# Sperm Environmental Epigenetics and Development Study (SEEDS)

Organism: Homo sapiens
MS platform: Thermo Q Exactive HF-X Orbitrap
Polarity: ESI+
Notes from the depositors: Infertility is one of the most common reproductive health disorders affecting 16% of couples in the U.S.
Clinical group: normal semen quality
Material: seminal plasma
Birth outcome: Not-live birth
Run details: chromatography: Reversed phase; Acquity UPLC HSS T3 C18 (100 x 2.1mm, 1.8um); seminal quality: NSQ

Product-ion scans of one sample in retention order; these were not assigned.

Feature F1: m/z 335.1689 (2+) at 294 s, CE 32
MZ 70.0651; intensity 4 | MZ 72.0809; intensity 24 | MZ 84.0449; intensity 4 | MZ 102.0553; intensity 4 | MZ 110.0714; intensity 76 | MZ 111.0752; intensity 3 | MZ 142.0984; intensity 4 | MZ 156.0770; intensity 45 | MZ 239.1506; intensity 18 | MZ 241.1306; intensity 5 | MZ 256.1755; intensity 6 | MZ 261.0602; intensity 7 | MZ 312.1668; intensity 14 | MZ 312.6744; intensity 3 | MZ 326.1679; intensity 5 | MZ 326.6603; intensity 5 | MZ 335.1729; intensity 100 | MZ 357.2221; intensity 6 | MZ 385.2156; intensity 6 | MZ 486.2648; intensity 11 | MZ 514.2636; intensity 12

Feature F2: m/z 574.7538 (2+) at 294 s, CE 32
MZ 110.0714; intensity 21 | MZ 156.0769; intensity 9 | MZ 186.1237; intensity 4 | MZ 226.5948; intensity 3 | MZ 338.1610; intensity 3 | MZ 338.6538; intensity 11 | MZ 339.1516; intensity 3 | MZ 347.1655; intensity 36 | MZ 347.6673; intensity 8 | MZ 351.1330; intensity 3 | MZ 359.6652; intensity 5 | MZ 363.1358; intensity 5 | MZ 368.1765; intensity 27 | MZ 368.6768; intensity 8 | MZ 377.1818; intensity 3 | MZ 381.1454; intensity 3 | MZ 396.1518; intensity 7 | MZ 432.6973; intensity 7 | MZ 433.1976; intensity 3 | MZ 497.2174; intensity 7 | MZ 497.7143; intensity 4 | MZ 506.2251; intensity 16 | MZ 506.7266; intensity 6 | MZ 565.7509; intensity 11 | MZ 566.2432; intensity 13 | MZ 566.7399; intensity 4 | MZ 574.7545; intensity 100 | MZ 693.3187; intensity 4

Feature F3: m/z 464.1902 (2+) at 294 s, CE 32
MZ 70.0654; intensity 52 | MZ 72.0814; intensity 91 | MZ 80.8442; intensity 31 | MZ 84.0446; intensity 53 | MZ 84.0812; intensity 76 | MZ 86.0964; intensity 43 | MZ 100.9318; intensity 40 | MZ 110.0716; intensity 100 | MZ 129.1028; intensity 61 | MZ 313.0339; intensity 34 | MZ 319.8013; intensity 47 | MZ 405.6543; intensity 56 | MZ 419.8603; intensity 48 | MZ 455.1886; intensity 74 | MZ 457.9066; intensity 38 | MZ 885.8535; intensity 34

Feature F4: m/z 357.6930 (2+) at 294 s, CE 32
MZ 70.0290; intensity 41 | MZ 70.0655; intensity 100 | MZ 72.0806; intensity 80 | MZ 84.0441; intensity 22 | MZ 86.0955; intensity 26 | MZ 110.0725; intensity 100 | MZ 129.1023; intensity 47 | MZ 149.1317; intensity 22 | MZ 210.0181; intensity 22 | MZ 226.1211; intensity 28 | MZ 504.1245; intensity 27 | MZ 596.1535; intensity 23

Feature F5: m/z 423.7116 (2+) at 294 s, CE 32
MZ 70.0651; intensity 29 | MZ 72.0809; intensity 100 | MZ 73.0844; intensity 11 | MZ 84.0447; intensity 13 | MZ 84.0806; intensity 20 | MZ 86.0962; intensity 25 | MZ 88.0396; intensity 9 | MZ 110.0716; intensity 85 | MZ 116.0704; intensity 17 | MZ 129.1027; intensity 16 | MZ 167.0925; intensity 15 | MZ 171.1492; intensity 61 | MZ 172.1546; intensity 8 | MZ 187.1082; intensity 9 | MZ 187.1444; intensity 7 | MZ 195.0870; intensity 87 | MZ 196.0904; intensity 7 | MZ 199.1453; intensity 15 | MZ 201.1241; intensity 41 | MZ 262.1684; intensity 8 | MZ 290.1595; intensity 42 | MZ 308.1736; intensity 49 | MZ 309.1768; intensity 11 | MZ 488.9378; intensity 10 | MZ 532.2688; intensity 27 | MZ 533.2742; intensity 8 | MZ 647.2958; intensity 30 | MZ 648.2992; intensity 11

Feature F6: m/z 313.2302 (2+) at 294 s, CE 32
MZ 58.0651; intensity 6 | MZ 72.0814; intensity 8 | MZ 84.0810; intensity 7 | MZ 91.0542; intensity 18 | MZ 112.1120; intensity 12 | MZ 127.0863; intensity 6 | MZ 149.0240; intensity 13 | MZ 186.1245; intensity 18 | MZ 214.1196; intensity 13 | MZ 254.1515; intensity 10 | MZ 268.9946; intensity 5 | MZ 280.9970; intensity 6 | MZ 281.0537; intensity 24 | MZ 283.0311; intensity 8 | MZ 285.1103; intensity 6 | MZ 295.7095; intensity 10 | MZ 297.0476; intensity 7 | MZ 299.0030; intensity 6 | MZ 299.0625; intensity 100 | MZ 300.0630; intensity 10 | MZ 303.1224; intensity 10 | MZ 304.2285; intensity 8 | MZ 304.7185; intensity 13 | MZ 313.2332; intensity 36

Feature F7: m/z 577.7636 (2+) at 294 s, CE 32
MZ 84.0444; intensity 39 | MZ 84.0810; intensity 33 | MZ 86.0965; intensity 61 | MZ 87.0553; intensity 41 | MZ 101.0713; intensity 32 | MZ 110.0713; intensity 60 | MZ 115.0505; intensity 23 | MZ 129.1024; intensity 53 | MZ 132.0768; intensity 77 | MZ 157.0986; intensity 15 | MZ 178.0606; intensity 15 | MZ 183.1137; intensity 16 | MZ 187.1447; intensity 57 | MZ 195.0880; intensity 19 | MZ 209.0561; intensity 19 | MZ 226.0807; intensity 47 | MZ 243.1082; intensity 74 | MZ 342.1812; intensity 21 | MZ 425.2153; intensity 15 | MZ 509.2319; intensity 21 | MZ 577.7612; intensity 100 | MZ 584.5983; intensity 82 | MZ 584.9287; intensity 79 | MZ 585.2648; intensity 44 | MZ 585.5947; intensity 16 | MZ 876.3874; intensity 65 | MZ 876.8854; intensity 52 | MZ 877.3425; intensity 27

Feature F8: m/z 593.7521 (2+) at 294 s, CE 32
MZ 84.0447; intensity 17 | MZ 84.0807; intensity 45 | MZ 86.0964; intensity 100 | MZ 101.0711; intensity 19 | MZ 110.0715; intensity 94 | MZ 129.1024; intensity 58 | MZ 157.0985; intensity 15 | MZ 183.1500; intensity 17 | MZ 185.0934; intensity 17 | MZ 186.1255; intensity 17 | MZ 195.0873; intensity 17 | MZ 541.7180; intensity 19 | MZ 550.7305; intensity 15 | MZ 555.5877; intensity 89 | MZ 555.9176; intensity 82 | MZ 556.2468; intensity 47 | MZ 559.7258; intensity 21 | MZ 571.2303; intensity 20 | MZ 584.7159; intensity 27 | MZ 585.2247; intensity 24 | MZ 686.9827; intensity 27 | MZ 687.3000; intensity 31 | MZ 687.6306; intensity 15 | MZ 784.3604; intensity 26 | MZ 784.8382; intensity 16 | MZ 785.3412; intensity 17 | MZ 832.8646; intensity 37 | MZ 833.3854; intensity 32

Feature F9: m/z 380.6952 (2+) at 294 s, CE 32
MZ 55.0546; intensity 10 | MZ 70.0290; intensity 18 | MZ 72.0809; intensity 100 | MZ 84.0808; intensity 12 | MZ 96.2088; intensity 12 | MZ 101.0710; intensity 13 | MZ 118.0865; intensity 13 | MZ 129.1021; intensity 74 | MZ 145.0617; intensity 17 | MZ 226.1179; intensity 25 | MZ 239.1520; intensity 17 | MZ 240.1354; intensity 20 | MZ 244.1309; intensity 15 | MZ 355.1729; intensity 16 | MZ 361.2095; intensity 18 | MZ 405.3436; intensity 12 | MZ 472.2404; intensity 17

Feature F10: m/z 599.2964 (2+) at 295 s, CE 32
MZ 84.0442; intensity 12 | MZ 110.0716; intensity 59 | MZ 121.0279; intensity 16 | MZ 126.0550; intensity 24 | MZ 127.0871; intensity 9 | MZ 129.1027; intensity 12 | MZ 138.0544; intensity 18 | MZ 141.1028; intensity 12 | MZ 144.0653; intensity 17 | MZ 167.0348; intensity 13 | MZ 169.0977; intensity 8 | MZ 186.0773; intensity 22 | MZ 186.1241; intensity 50 | MZ 197.0451; intensity 11 | MZ 201.1232; intensity 18 | MZ 204.0867; intensity 15 | MZ 214.1182; intensity 19 | MZ 229.1178; intensity 9 | MZ 274.0926; intensity 27 | MZ 570.8264; intensity 27 | MZ 571.3228; intensity 10 | MZ 590.7827; intensity 11 | MZ 599.2985; intensity 100 | MZ 672.3649; intensity 26 | MZ 756.3693; intensity 9 | MZ 885.4068; intensity 9 | MZ 984.4776; intensity 15 | MZ 1140.6364; intensity 21

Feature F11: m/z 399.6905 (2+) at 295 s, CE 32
MZ 70.0651; intensity 7 | MZ 72.0810; intensity 24 | MZ 84.0443; intensity 11 | MZ 102.0552; intensity 11 | MZ 110.0713; intensity 84 | MZ 112.0865; intensity 8 | MZ 115.0871; intensity 5 | MZ 156.0769; intensity 49 | MZ 183.1128; intensity 18 | MZ 186.1239; intensity 8 | MZ 201.1237; intensity 12 | MZ 211.1092; intensity 4 | MZ 241.1300; intensity 7 | MZ 249.0980; intensity 4 | MZ 267.1102; intensity 5 | MZ 335.1699; intensity 13 | MZ 367.6818; intensity 5 | MZ 376.6875; intensity 4 | MZ 378.6858; intensity 4 | MZ 385.2203; intensity 5 | MZ 388.5132; intensity 4 | MZ 390.6851; intensity 36 | MZ 391.1873; intensity 14 | MZ 399.6896; intensity 100 | MZ 492.7416; intensity 6 | MZ 514.2612; intensity 7 | MZ 615.3111; intensity 5 | MZ 643.2969; intensity 6

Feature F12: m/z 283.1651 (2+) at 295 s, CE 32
MZ 110.0713; intensity 39 | MZ 156.0770; intensity 9 | MZ 205.1518; intensity 17 | MZ 213.1490; intensity 4 | MZ 219.1494; intensity 37 | MZ 219.6490; intensity 11 | MZ 228.1548; intensity 40 | MZ 228.6547; intensity 13 | MZ 237.1603; intensity 13 | MZ 242.1523; intensity 12 | MZ 242.6529; intensity 4 | MZ 251.1572; intensity 55 | MZ 251.6559; intensity 23 | MZ 255.0454; intensity 8 | MZ 260.1625; intensity 92 | MZ 260.6636; intensity 25 | MZ 265.0255; intensity 7 | MZ 265.1545; intensity 4 | MZ 273.0499; intensity 4 | MZ 274.1594; intensity 27 | MZ 274.6612; intensity 7 | MZ 283.1653; intensity 100 | MZ 285.0093; intensity 17 | MZ 301.0608; intensity 11 | MZ 346.2388; intensity 4 | MZ 392.2433; intensity 6 | MZ 410.2547; intensity 8
